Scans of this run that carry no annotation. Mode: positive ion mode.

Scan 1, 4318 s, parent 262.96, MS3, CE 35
{"ms2": {"118.951": 25, "127.106": 3, "232.870": 7, "245.151": 100}}

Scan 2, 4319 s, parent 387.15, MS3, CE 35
{"ms2": {"118.925": 20, "127.135": 5, "136.894": 2, "143.312": 4, "144.959": 9, "173.027": 5, "203.052": 2, "214.122": 9, "214.993": 2, "232.958": 7, "244.911": 15, "263.083": 42, "265.144": 20, "281.160": 100, "283.330": 4}}

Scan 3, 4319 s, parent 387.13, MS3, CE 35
{"ms2": {"118.845": 5, "126.986": 10, "145.089": 6, "197.318": 4, "214.347": 3, "223.166": 9, "233.134": 23, "245.165": 14, "263.041": 85, "265.229": 27, "277.367": 2, "281.178": 100, "369.057": 6}}

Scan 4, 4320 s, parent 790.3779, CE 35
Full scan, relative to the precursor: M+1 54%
{"ms2": {"347.302": 15, "366.286": 14, "468.210": 14, "469.142": 24, "599.296": 25, "653.615": 24, "687.374": 20, "697.234": 71, "723.881": 89, "754.350": 16, "755.335": 18, "755.997": 18, "756.735": 17, "758.846": 21, "761.768": 100, "769.369": 28, "772.568": 14, "778.152": 93}}

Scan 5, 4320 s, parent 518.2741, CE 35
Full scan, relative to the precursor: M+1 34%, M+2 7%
{"ms2": {"267.001": 4, "281.121": 6, "369.237": 5, "387.114": 100}}

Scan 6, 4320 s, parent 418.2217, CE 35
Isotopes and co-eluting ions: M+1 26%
{"ms2": {"263.198": 2, "267.075": 5, "281.123": 7, "369.246": 5, "387.127": 100}}

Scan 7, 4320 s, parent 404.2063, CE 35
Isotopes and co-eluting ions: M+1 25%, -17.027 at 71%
{"ms2": {"388.254": 100}}

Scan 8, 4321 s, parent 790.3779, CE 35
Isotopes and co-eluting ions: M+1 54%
{"ms2": {"304.029": 17, "326.363": 10, "439.417": 30, "529.323": 27, "670.460": 100, "732.914": 69, "773.390": 23}}

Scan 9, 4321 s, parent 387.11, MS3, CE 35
{"ms2": {"119.061": 14, "126.902": 19, "136.959": 3, "145.000": 6, "157.073": 3, "185.000": 3, "202.974": 7, "213.819": 2, "214.857": 2, "221.052": 3, "233.027": 7, "245.099": 15, "262.948": 57, "265.198": 19, "281.079": 100, "369.042": 10}}

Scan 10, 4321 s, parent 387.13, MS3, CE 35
{"ms2": {"119.004": 8, "126.897": 25, "144.402": 5, "202.986": 2, "214.783": 3, "223.228": 6, "233.042": 16, "245.176": 14, "262.869": 53, "263.564": 2, "265.151": 20, "281.158": 100, "369.349": 5}}

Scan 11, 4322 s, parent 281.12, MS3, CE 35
{"ms2": {"91.040": 4, "96.903": 5, "119.009": 6, "127.093": 4, "164.167": 10, "209.029": 7, "263.156": 100}}

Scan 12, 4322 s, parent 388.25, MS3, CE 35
{"ms2": {"119.028": 6, "119.851": 3, "127.036": 4, "128.011": 9, "144.747": 12, "203.986": 11, "216.030": 5, "233.168": 11, "246.094": 38, "262.867": 39, "264.098": 30, "265.029": 3, "266.140": 16, "281.293": 26, "282.279": 100, "338.733": 12, "370.327": 45}}

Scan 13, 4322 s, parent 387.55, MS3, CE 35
{"ms2": {"145.042": 38, "188.860": 19, "263.212": 41, "264.339": 23, "285.523": 61, "369.389": 100, "370.371": 40}}

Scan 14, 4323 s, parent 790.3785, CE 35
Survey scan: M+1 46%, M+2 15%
{"ms2": {"323.214": 26, "375.365": 41, "414.872": 37, "429.066": 40, "466.503": 19, "572.579": 40, "585.389": 39, "647.613": 22, "663.358": 33, "675.599": 23, "695.917": 82, "735.759": 25, "737.967": 52, "743.533": 50, "752.107": 20, "753.899": 23, "778.477": 100, "780.303": 35}}

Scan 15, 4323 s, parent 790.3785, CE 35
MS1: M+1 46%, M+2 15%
{"ms2": {"497.849": 20, "564.805": 10, "593.661": 17, "617.786": 45, "626.170": 9, "653.629": 32, "656.399": 10, "666.518": 39, "673.390": 42, "687.837": 11, "709.170": 29, "715.922": 19, "724.473": 7, "727.160": 13, "732.250": 100, "773.289": 27, "774.742": 8, "778.166": 87}}

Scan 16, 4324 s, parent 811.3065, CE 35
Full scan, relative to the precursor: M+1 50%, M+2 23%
{"ms2": {"376.416": 28, "425.285": 23, "483.573": 22, "600.625": 25, "647.826": 25, "664.440": 28, "665.646": 22, "677.341": 27, "734.219": 100, "761.217": 44, "763.945": 64, "774.493": 49, "783.082": 45, "783.793": 56, "789.519": 97, "792.623": 35, "794.336": 21, "801.450": 36}}

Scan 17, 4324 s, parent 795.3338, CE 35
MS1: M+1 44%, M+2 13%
{"ms2": {"409.211": 100, "511.276": 11, "546.205": 19, "636.076": 16, "670.789": 10, "671.446": 9, "673.833": 12, "699.585": 10, "720.572": 17, "727.256": 13, "728.299": 11, "738.809": 10, "760.790": 22, "764.448": 16, "777.642": 23, "778.626": 24, "782.217": 18, "785.087": 12}}

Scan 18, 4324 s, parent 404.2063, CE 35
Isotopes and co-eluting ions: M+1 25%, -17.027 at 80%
{"ms2": {"226.005": 2, "281.785": 2, "388.232": 100}}

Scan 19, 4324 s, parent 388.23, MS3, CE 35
{"ms2": {"118.953": 10, "127.085": 3, "138.086": 7, "144.996": 26, "166.872": 3, "189.141": 10, "215.547": 18, "223.054": 5, "233.184": 10, "234.252": 17, "245.176": 5, "263.165": 5, "264.098": 44, "265.133": 12, "266.017": 14, "281.008": 52, "282.187": 100}}

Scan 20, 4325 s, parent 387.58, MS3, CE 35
{"ms2": {"95.490": 96, "233.672": 26, "246.390": 100}}

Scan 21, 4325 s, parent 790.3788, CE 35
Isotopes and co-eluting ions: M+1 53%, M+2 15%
{"ms2": {"278.190": 19, "478.392": 38, "507.439": 22, "520.252": 46, "530.197": 20, "541.527": 57, "574.957": 19, "625.515": 59, "661.349": 18, "671.317": 22, "674.236": 25, "703.219": 16, "706.454": 100, "746.827": 35, "754.832": 83, "755.513": 28, "773.632": 15, "782.054": 51}}

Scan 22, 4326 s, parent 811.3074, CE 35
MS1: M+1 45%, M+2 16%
{"ms2": {"341.422": 21, "424.296": 9, "467.476": 64, "516.445": 10, "524.513": 70, "595.202": 16, "612.575": 13, "627.129": 46, "643.581": 32, "771.651": 13, "775.093": 41, "784.843": 65, "792.892": 100, "793.602": 36}}

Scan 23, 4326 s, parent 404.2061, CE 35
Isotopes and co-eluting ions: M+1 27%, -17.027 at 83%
{"ms2": {"370.442": 3, "387.418": 8, "388.107": 100}}

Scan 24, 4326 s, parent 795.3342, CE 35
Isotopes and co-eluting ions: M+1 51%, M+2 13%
{"ms2": {"409.282": 100, "412.133": 4, "521.731": 5, "636.484": 11, "643.289": 11, "647.400": 8, "685.191": 5, "706.271": 10, "717.245": 13, "727.009": 16, "742.203": 6, "748.727": 23, "762.336": 11, "764.675": 6, "776.686": 6, "777.776": 6, "779.196": 9, "780.567": 8}}

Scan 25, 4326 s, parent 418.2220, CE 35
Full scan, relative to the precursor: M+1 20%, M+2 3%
{"ms2": {"267.053": 3, "281.036": 6, "369.237": 5, "387.116": 100}}

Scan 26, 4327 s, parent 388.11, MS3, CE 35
{"ms2": {"114.340": 47, "118.728": 84, "144.891": 38, "198.284": 38, "204.227": 56, "224.302": 61, "232.964": 28, "244.839": 27, "246.136": 31, "252.647": 25, "263.029": 68, "264.195": 48, "265.060": 67, "266.190": 46, "281.187": 46, "281.967": 100, "345.783": 28, "370.322": 23}}

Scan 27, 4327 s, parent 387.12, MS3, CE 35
{"ms2": {"118.956": 14, "126.997": 21, "145.010": 5, "185.156": 4, "214.516": 8, "215.232": 2, "232.932": 14, "245.126": 22, "262.969": 69, "265.128": 33, "281.048": 100, "369.372": 19}}

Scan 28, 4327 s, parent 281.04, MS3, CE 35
{"ms2": {"119.138": 9, "125.056": 5, "127.114": 7, "145.053": 9, "214.566": 4, "233.080": 19, "245.059": 8, "263.164": 100, "277.290": 19}}

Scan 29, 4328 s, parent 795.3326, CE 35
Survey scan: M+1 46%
{"ms2": {"360.180": 3, "409.315": 100, "491.087": 5, "545.993": 5, "578.188": 4, "588.820": 8, "627.113": 2, "638.765": 7, "657.555": 6, "671.075": 3, "672.179": 24, "712.227": 7, "727.383": 31, "746.621": 6, "749.009": 4, "756.691": 7, "759.208": 48}}

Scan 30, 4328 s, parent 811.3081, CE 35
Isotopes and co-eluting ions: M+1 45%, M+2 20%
{"ms2": {"234.239": 15, "270.835": 8, "421.810": 29, "540.054": 13, "612.594": 41, "678.953": 100, "765.747": 25, "768.989": 13, "792.472": 42, "794.261": 31}}

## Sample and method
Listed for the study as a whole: food metagenome, blank sample
MS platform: LTQ-FT (Thermo Fisher Scientific)
Sample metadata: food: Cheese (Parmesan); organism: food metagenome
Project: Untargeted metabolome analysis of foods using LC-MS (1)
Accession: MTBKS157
